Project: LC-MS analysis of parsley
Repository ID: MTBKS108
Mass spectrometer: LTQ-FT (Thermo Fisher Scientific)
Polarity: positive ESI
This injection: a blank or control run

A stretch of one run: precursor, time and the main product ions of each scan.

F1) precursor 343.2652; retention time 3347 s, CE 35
strong (>30%): 325.3611
weak (<5%): 307.2719

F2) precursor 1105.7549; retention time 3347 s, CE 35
strong (>30%): 977.4709 982.0212 1014.9178 1019.8602 1088.2727

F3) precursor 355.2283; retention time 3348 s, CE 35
strong (>30%): 313.8124 326.3930 337.2656
medium (5-30%): 267.0464 319.3121
weak (<5%): 330.9609

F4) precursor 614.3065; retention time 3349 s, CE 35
strong (>30%): 309.2210 462.9990 497.5386 514.5012 552.1196 568.7024 572.7875 577.9124 586.2696 595.7783 596.4288 597.4084
medium (5-30%): 286.3247 338.0804 342.3492 384.3290 411.3083 424.7253 440.2961 445.3668 469.5030 491.2728 543.6602 555.5759 571.1672 585.0552 591.5092 594.5988

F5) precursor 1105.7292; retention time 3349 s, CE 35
strong (>30%): 389.0645 867.5139 903.7177 951.4399

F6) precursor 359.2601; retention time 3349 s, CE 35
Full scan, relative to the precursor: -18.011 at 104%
strong (>30%): 340.3884 341.3549
medium (5-30%): 251.2667 299.0940 318.1111
weak (<5%): 342.3595

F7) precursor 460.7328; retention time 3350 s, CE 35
strong (>30%): 413.9361 419.2159 424.3357 425.2440 442.2077 443.4729
medium (5-30%): 265.0815 297.2163 309.2871 310.6714 325.7645 329.1979 330.0644 379.0113 396.2911 401.7397 403.3000 414.6953 415.3122 429.2220 431.3637 433.0308 433.6733 437.9537 441.4462 447.5051 448.1219 451.4422

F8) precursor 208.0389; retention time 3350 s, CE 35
strong (>30%): 166.8672
medium (5-30%): 138.0833 151.1519 152.1121 184.9085
weak (<5%): 134.0424

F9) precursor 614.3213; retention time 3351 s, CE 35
strong (>30%): 484.3007 521.3239 567.9496 570.8282 587.0682 595.6243 596.6091 597.5715 604.2427
medium (5-30%): 239.1717 282.2052 286.3028 287.1580 316.8130 359.2512 361.3053 420.6856 466.3370 488.2062 509.7175 520.2952 531.2034 555.4255 576.5967 578.1725 598.6581 606.9155 612.7674

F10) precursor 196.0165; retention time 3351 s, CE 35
strong (>30%): 138.0688 154.9441
medium (5-30%): 136.9100 139.0295 151.0845 152.0175 172.7914 175.2134 177.1205 178.1721

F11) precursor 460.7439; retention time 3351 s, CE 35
strong (>30%): 442.2379 443.2137 444.0171
medium (5-30%): 312.2507 326.8257 329.3503 367.8867 369.9828 392.3706 414.1977 417.1307 419.0903 419.8062 424.7458 425.3850 428.9385 433.0973 449.2511 450.9044
weak (<5%): 173.1656 243.0314 317.0762 375.1257 403.0056 427.3446

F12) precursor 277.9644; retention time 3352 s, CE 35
strong (>30%): 235.2650 236.2232 236.9212 259.2520 260.2025
medium (5-30%): 107.0040 170.9553 173.2001 189.1335 219.1408 220.1667 231.1719 232.1274 241.2598 250.1661 257.2872 261.0550
weak (<5%): 222.1496 269.0344

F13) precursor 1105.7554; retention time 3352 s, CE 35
strong (>30%): 997.3452 1004.5552 1060.7422 1090.4785 1096.2034
medium (5-30%): 885.2620

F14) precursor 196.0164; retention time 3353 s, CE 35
strong (>30%): 138.0782 154.9190
medium (5-30%): 139.0307 151.9303 177.1807 178.0845
weak (<5%): 151.1053

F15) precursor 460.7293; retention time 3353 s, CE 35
strong (>30%): 325.2681 397.3734 414.2517 419.2079 424.2592 442.3670 443.1840 448.2292 449.9027
medium (5-30%): 195.2288 203.9769 219.1350 221.2759 318.7586 321.3086 334.1207 372.2981 382.3712 385.3902 388.2534 395.0660 409.9629 415.1257 425.3077 432.7021 436.1228 437.7883 441.6932

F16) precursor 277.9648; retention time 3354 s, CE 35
strong (>30%): 235.1392 236.2837 237.0622 260.1590
medium (5-30%): 160.8713 172.0722 175.0440 177.1307 199.2067 201.0571 205.1472 211.2059 214.9792 221.1482 231.1102 232.1055 233.1458 241.0732 254.8598 261.2679
weak (<5%): 166.1947 173.0944 180.2029 181.9423 193.2076 216.1422

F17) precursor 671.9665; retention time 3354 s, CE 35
strong (>30%): 438.9424 511.3322 567.3137 609.9752 631.1817 635.8018 645.8102 651.3202 653.8958 654.5604 662.8129
medium (5-30%): 286.9905 294.9829 391.1664 421.8799 479.0504 509.7694 526.5526 536.1590 573.9395 593.2237 611.4601 614.4902 625.3619 628.0052 648.6491

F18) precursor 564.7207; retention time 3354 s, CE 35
strong (>30%): 547.2219
medium (5-30%): 221.1572 301.2697 309.3818 341.0999 394.4579 408.2173 426.1819 428.8906 430.3687 473.9414 477.5370 485.1625 508.1268 514.4620 519.1182 528.1671 537.8675 544.9044 546.1354 549.7578 554.8594 561.7114
weak (<5%): 378.2542 501.2327

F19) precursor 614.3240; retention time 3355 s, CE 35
strong (>30%): 265.1046 567.9555 573.0071 595.7232 596.4064
medium (5-30%): 177.0206 220.9016 309.3705 353.8135 417.0356 431.2371 437.4239 438.2238 447.4440 464.4099 507.8401 509.0619 522.6113 526.4968 555.6216 570.7719 585.0546 587.3098 590.6614 594.2595 597.2797 599.1879 601.1932

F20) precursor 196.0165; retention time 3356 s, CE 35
strong (>30%): 138.0662 154.8626
medium (5-30%): 139.1531 178.0984
weak (<5%): 151.8593 184.0790

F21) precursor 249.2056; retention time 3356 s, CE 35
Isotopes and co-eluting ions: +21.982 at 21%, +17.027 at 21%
strong (>30%): 173.0270
medium (5-30%): 115.0215 116.9783 175.0140 208.0180 231.1147
weak (<5%): 100.9561 237.2694

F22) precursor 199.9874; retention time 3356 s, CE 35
strong (>30%): 158.9478

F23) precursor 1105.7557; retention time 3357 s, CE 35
strong (>30%): 1088.0981
medium (5-30%): 563.6993 834.8704 1047.4746 1086.9814

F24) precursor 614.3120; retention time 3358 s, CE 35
strong (>30%): 284.7276 500.3220 595.8204 597.4357 605.3712
medium (5-30%): 227.1743 359.1430 381.2745 404.1369 459.0093 507.1835 522.3815 523.8983 536.4527 538.5621 540.0846 550.0751 552.2993 554.8828 556.5591 566.1607 567.8026 569.8187 571.9627 572.7680 573.5596 596.7993 599.1741

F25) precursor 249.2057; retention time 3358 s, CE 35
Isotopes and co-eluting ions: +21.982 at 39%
strong (>30%): 172.9429
medium (5-30%): 100.9744 115.0207 116.9772 174.9921 231.0146

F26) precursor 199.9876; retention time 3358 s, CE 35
strong (>30%): 158.8947

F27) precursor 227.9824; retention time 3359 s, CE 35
strong (>30%): 186.9388
medium (5-30%): 210.1374

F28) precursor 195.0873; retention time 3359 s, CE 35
strong (>30%): 137.9994
medium (5-30%): 89.0051 132.9805 151.1494 153.1147 154.0090 177.1529
weak (<5%): 135.0766 167.1340

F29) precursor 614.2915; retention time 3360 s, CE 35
strong (>30%): 595.7496 596.5694
medium (5-30%): 272.3120 273.2188 336.0777 361.3568 412.2012 429.3539 463.6832 484.1172 494.2977 500.3245 509.5098 527.4307 529.3694 537.8941 540.8098 558.1927 567.3047 568.7554 571.5853 572.6254 575.7399 578.5888 589.7313 597.3066 605.1022
weak (<5%): 586.0639

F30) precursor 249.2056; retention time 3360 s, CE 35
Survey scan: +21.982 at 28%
strong (>30%): 114.9580 173.1195
medium (5-30%): 100.9094 117.0358 175.0128 193.1888 203.1079 208.0049 231.2035
weak (<5%): 206.8345

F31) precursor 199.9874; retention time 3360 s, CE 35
strong (>30%): 158.9033

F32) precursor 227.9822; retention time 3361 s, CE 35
strong (>30%): 186.8810

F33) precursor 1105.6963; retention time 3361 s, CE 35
strong (>30%): 1060.6758 1079.4739 1087.2295

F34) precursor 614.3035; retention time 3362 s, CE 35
strong (>30%): 577.8815 596.0261
medium (5-30%): 369.0007 371.4050 373.1671 464.4993 567.1929 568.1382 569.4019 572.8588 574.5558 583.4113 586.0981 591.0302 597.2691
weak (<5%): 356.1760 363.1510 521.4927 588.7928

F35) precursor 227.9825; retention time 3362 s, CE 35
strong (>30%): 186.8724
weak (<5%): 210.0372

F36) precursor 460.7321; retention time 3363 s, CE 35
strong (>30%): 415.2329 419.1985 442.4459 443.3246
medium (5-30%): 213.0199 238.2073 253.2761 271.0894 305.3769 311.8941 349.3569 354.1852 366.9684 376.0676 379.1977 381.0454 397.3991 400.9086 402.0481 404.3267 411.2630 417.2707 420.0089 425.3488 433.2599 438.8477 440.1423 451.0045

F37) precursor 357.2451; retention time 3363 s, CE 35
strong (>30%): 339.3855
medium (5-30%): 315.8793 321.3678
weak (<5%): 340.4236

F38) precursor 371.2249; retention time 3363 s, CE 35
strong (>30%): 335.2448 352.3415 353.3149
medium (5-30%): 132.9979 177.1029 258.9460 327.2422 330.2240 343.2775 355.2813
weak (<5%): 283.1945

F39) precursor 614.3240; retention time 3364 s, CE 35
strong (>30%): 595.7216
medium (5-30%): 220.8354 265.0806 273.9404 307.1814 309.2298 344.9408 360.3209 367.0425 459.1902 510.3901 521.2767 523.9479 555.4722 567.7400 569.2170 571.1340 578.3565 585.8145 591.6326 593.3073 596.4374 605.2210
weak (<5%): 219.9641 272.0947 314.3259 572.5758 597.3754

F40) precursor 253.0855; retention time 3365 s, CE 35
strong (>30%): 151.1429 211.9890 235.2200
medium (5-30%): 97.1306 123.1114 139.0791 146.9547 164.8873 175.0505 177.0880 185.1636 189.1153 193.0676 195.1301 197.1324 208.8823 211.1300 216.9809 224.2394 225.1647 232.0444 237.9198
weak (<5%): 157.0517 181.1117

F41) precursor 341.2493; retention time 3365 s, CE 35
strong (>30%): 323.2360
medium (5-30%): 299.6738 312.3416
weak (<5%): 247.1365

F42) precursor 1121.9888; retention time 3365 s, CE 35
strong (>30%): 990.1692
medium (5-30%): 478.1491 554.1682 654.9569 666.1074 678.3251 736.2609 766.0641 778.0828 790.4272 878.1783 878.9160 890.0510 891.3314 970.1082 991.2039 1103.8750

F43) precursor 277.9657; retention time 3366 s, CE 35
strong (>30%): 235.1754 236.9410
medium (5-30%): 189.1095 231.1180 232.2400 235.9641 249.2305 260.2050 269.0410
weak (<5%): 107.0441 108.9445 201.1790

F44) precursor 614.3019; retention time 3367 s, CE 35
strong (>30%): 555.9688 567.7943 578.1113 586.6575 596.2038 597.5129 605.9369
medium (5-30%): 221.9468 265.0508 311.1803 351.2657 419.3501 452.0609 459.3395 471.0849 485.9581 488.0366 500.1547 506.7115 510.8598 533.9784 537.6292 556.7648 569.3816 576.1513 594.6540 596.8915 599.7220

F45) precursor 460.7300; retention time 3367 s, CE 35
strong (>30%): 310.2529 419.1641 424.2613 442.3494 443.1579
medium (5-30%): 185.9723 253.1355 346.2003 354.0118 358.8543 371.2189 372.9101 387.1257 396.1780 397.7150 400.3067 404.9370 413.3661 414.1567 415.2946 417.3541 419.9015 425.2618 434.0456 439.2784 441.5177 444.1633 445.3111

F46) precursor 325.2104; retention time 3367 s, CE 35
strong (>30%): 268.1736 269.1499
medium (5-30%): 307.3242

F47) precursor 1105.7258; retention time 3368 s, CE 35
strong (>30%): 847.7297 1067.6781 1085.9231 1087.6633 1097.4927

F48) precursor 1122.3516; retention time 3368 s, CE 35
strong (>30%): 778.2384 890.1918 990.1670 991.2831
medium (5-30%): 534.1027 758.2891 766.0093 781.6406 878.0414 879.4359 890.9935 970.2428 1043.1198
weak (<5%): 531.9355 789.8732 871.1870

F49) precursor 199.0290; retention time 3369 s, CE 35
strong (>30%): 157.9043
medium (5-30%): 69.0060 72.1043 79.0027 81.0218 82.9875 86.0148 92.9646 94.9638 96.9789 100.0728 107.0176 111.0781 114.0652 121.0079 128.1598 181.0238
weak (<5%): 67.0322 134.9814 163.2066 180.2141

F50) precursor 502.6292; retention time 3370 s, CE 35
strong (>30%): 485.1261
medium (5-30%): 286.1776 352.8357 367.0657 382.2621 386.9915 409.1020 415.0068 419.4096 439.2427 466.6771 474.3983 476.7639 483.7849
weak (<5%): 457.1834 465.9683

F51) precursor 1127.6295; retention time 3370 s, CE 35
strong (>30%): 1069.9119 1077.4996
medium (5-30%): 868.7539 953.9548 1047.9562 1080.7522 1109.2456
